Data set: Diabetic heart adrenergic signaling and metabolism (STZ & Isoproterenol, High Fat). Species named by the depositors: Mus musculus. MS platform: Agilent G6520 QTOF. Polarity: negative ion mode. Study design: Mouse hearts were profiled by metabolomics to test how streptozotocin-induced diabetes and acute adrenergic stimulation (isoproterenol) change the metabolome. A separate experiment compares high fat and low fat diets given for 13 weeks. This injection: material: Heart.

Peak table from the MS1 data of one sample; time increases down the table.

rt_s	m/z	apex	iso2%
1493	579.816	6.9e2	-
1494	907.019	1.1e3	-
1494	967.006	6.2e2	-
1495	466.006	9.4e2	-
1496	907.031	8.2e2	-
1497	521.005	1.4e3	-
1497	464.519	6.4e2	-
1497	291.089	5.9e2	-
1498	623.963	1.1e3	-
1498	430.836	6.8e2	-
1499	344.039	1.2e3	-
1499	877.950	6.1e2	-
1500	512.517	1.0e3	-
1500	520.523	8.4e2	-
1500	530.030	8.2e2	-
1500	501.532	7.9e2	-
1501	463.524	1.3e3	-
1501	835.065	6.4e2	-
1502	827.090	1.6e3	-
1502	211.003	1.1e3	-
1502	393.541	1.0e3	-
1502	784.079	1.0e3	-
1502	550.506	9.2e2	-
1502	339.081	8.8e2	-
1502	1006.026	8.6e2	-
1502	778.119	8.1e2	-
1503	838.084	1.5e3	34
1503	315.024	1.4e3	-
1503	541.502	1.3e3	-
1503	422.531	1.2e3	-
1503	290.965	1.1e3	-
1503	78.960	8.9e2	-
1503	424.534	8.2e2	-
1503	524.514	7.6e2	-
1503	485.525	7.2e2	-
1503	575.090	7.0e2	-
1503	745.925	6.8e2	-
1503	275.219	6.0e2	-
1504	346.056	1.5e3	-
1504	529.526	1.2e3	-
1504	746.087	1.1e3	-
1504	405.555	1.1e3	-
1504	892.045	1.0e3	-
1504	357.090	9.7e2	-
1504	294.890	8.8e2	-
1504	314.902	7.9e2	-
1504	894.076	7.2e2	-
1504	373.555	6.0e2	-
1504	868.057	1.5e3	-
1504	344.034	1.2e3	-
1504	827.593	1.1e3	-
1504	211.000	9.9e2	-
1504	422.537	9.5e2	-
1504	819.098	8.7e2	-
1504	891.064	7.6e2	-
1504	841.090	7.5e2	-
1504	285.039	6.5e2	-
1504	708.122	6.1e2	-
1504	968.034	6.0e2	-
1505	1010.017	8.1e2	-
1505	243.488	8.0e2	-
1505	750.132	8.0e2	-
1506	352.914	7.2e2	-
1506	461.269	6.2e2	-
1507	176.895	1.4e3	-
1507	830.604	9.3e2	-
1507	340.982	7.2e2	-
1507	492.522	6.4e2	-
1508	397.869	1.6e3	-
1508	395.868	1.5e3	-
1508	440.871	1.2e3	-
1508	433.293	1.0e3	-
1508	354.954	7.5e2	-
1510	398.864	1.5e3	-
1510	767.104	1.2e3	-
1510	111.010	7.1e2	-
1511	535.810	1.3e3	-
1511	458.829	7.1e2	-
1511	152.940	5.9e2	-
1512	473.846	8.9e2	-
1512	198.996	8.8e2	-
1512	436.972	7.4e2	-
1512	358.879	6.9e2	-
1513	137.937	6.2e2	-
1513	439.872	6.1e2	-
1514	195.908	9.9e2	-
1514	316.886	7.7e2	-
1514	254.957	6.7e2	-
1514	332.913	6.1e2	-
1515	788.076	9.0e2	-
1515	283.264	7.5e2	-
1516	275.107	7.3e2	-
1516	268.902	7.0e2	-
1517	177.040	6.6e2	-
1517	768.097	6.3e2	-
1517	173.077	6.3e2	-
1518	294.994	6.4e2	-
1519	366.888	1.2e3	-
1519	233.045	1.1e3	-
1519	138.940	8.1e2	-
1520	383.050	1.1e3	-
1520	230.919	8.7e2	-
1521	318.889	9.4e2	-
1521	313.909	8.7e2	-
1521	268.901	7.7e2	-
1521	98.953	7.5e2	-
1521	174.060	6.5e2	-
1522	197.957	1.1e3	-
1523	711.941	8.6e2	-
1524	1040.035	8.9e2	-
1525	270.894	6.6e2	-
1526	788.089	8.0e2	-
1527	414.536	8.8e2	-
1528	311.909	1.2e3	-
1528	439.878	7.2e2	-
1528	152.941	6.4e2	-
1528	362.899	6.2e2	-
1529	350.861	1.6e3	-
1529	487.284	8.0e2	-
1529	332.913	6.9e2	-
1529	275.104	6.8e2	-
1530	1112.985	1.3e3	-
1530	380.902	8.5e2	-
1530	338.990	7.4e2	-
1530	141.016	6.1e2	-
1531	428.840	6.1e2	-
1532	316.884	7.7e2	-
1533	461.276	5.9e2	-
1534	294.994	6.5e2	-
1534	253.019	6.2e2	-
1534	414.541	6.1e2	-
1535	473.847	1.0e3	-
1536	273.884	1.1e3	-
1536	265.006	7.6e2	-
1536	408.011	7.0e2	-
1537	398.864	1.6e3	-
1537	475.843	1.4e3	-
1537	191.020	1.4e3	-
1537	518.849	1.0e3	-
1537	457.830	9.4e2	-
1537	577.820	8.0e2	-
1537	247.052	6.7e2	-
1538	578.817	1.2e3	-
1538	786.040	1.2e3	-
1538	609.032	9.1e2	-
1538	826.029	7.2e2	-
1538	533.813	6.6e2	-
1538	639.784	6.4e2	-
1538	612.785	6.1e2	-
1538	371.869	6.1e2	-
1538	134.974	6.0e2	-
1539	372.971	1.4e3	-
1539	116.931	1.1e3	-
1539	609.026	9.9e2	-
1539	594.777	8.6e2	-
1539	440.511	8.0e2	-
1539	774.054	6.1e2	-
1539	173.076	5.9e2	-
1539	810.030	5.9e2	-
1540	294.892	1.5e3	-
1540	401.526	1.2e3	-
1540	536.807	1.1e3	-
1540	476.840	1.1e3	-
1540	335.067	9.5e2	-
1540	421.517	8.0e2	-
1540	1010.004	7.2e2	-
1540	414.529	7.2e2	-
1540	353.857	6.8e2	-
1540	804.019	6.5e2	-
1540	412.925	6.1e2	-
1541	276.931	1.0e3	-
1541	226.943	9.3e2	-
1541	752.071	8.8e2	-
1541	436.973	7.8e2	-
1541	397.023	7.2e2	-
1541	283.265	7.1e2	-
1541	405.515	6.0e2	-
1542	500.841	1.2e3	-
1542	264.008	1.2e3	-
1542	304.922	7.4e2	-
1542	638.783	7.0e2	-
1542	375.532	6.1e2	-
1543	230.917	1.2e3	-
1543	354.958	1.0e3	-
1545	366.896	9.2e2	-
1545	448.005	8.3e2	-
1545	96.971	7.4e2	-
1545	253.022	7.1e2	-
1545	134.971	6.2e2	-
1545	354.857	6.0e2	-
1546	549.952	1.0e3	-
1547	176.981	7.6e2	-
1548	475.845	9.5e2	-
1548	276.935	8.2e2	-
1549	514.950	1.2e3	-
1549	197.957	8.7e2	-
1549	188.939	6.8e2	-
1551	260.920	1.5e3	-
1551	351.862	5.9e2	-
1552	120.039	7.0e2	-
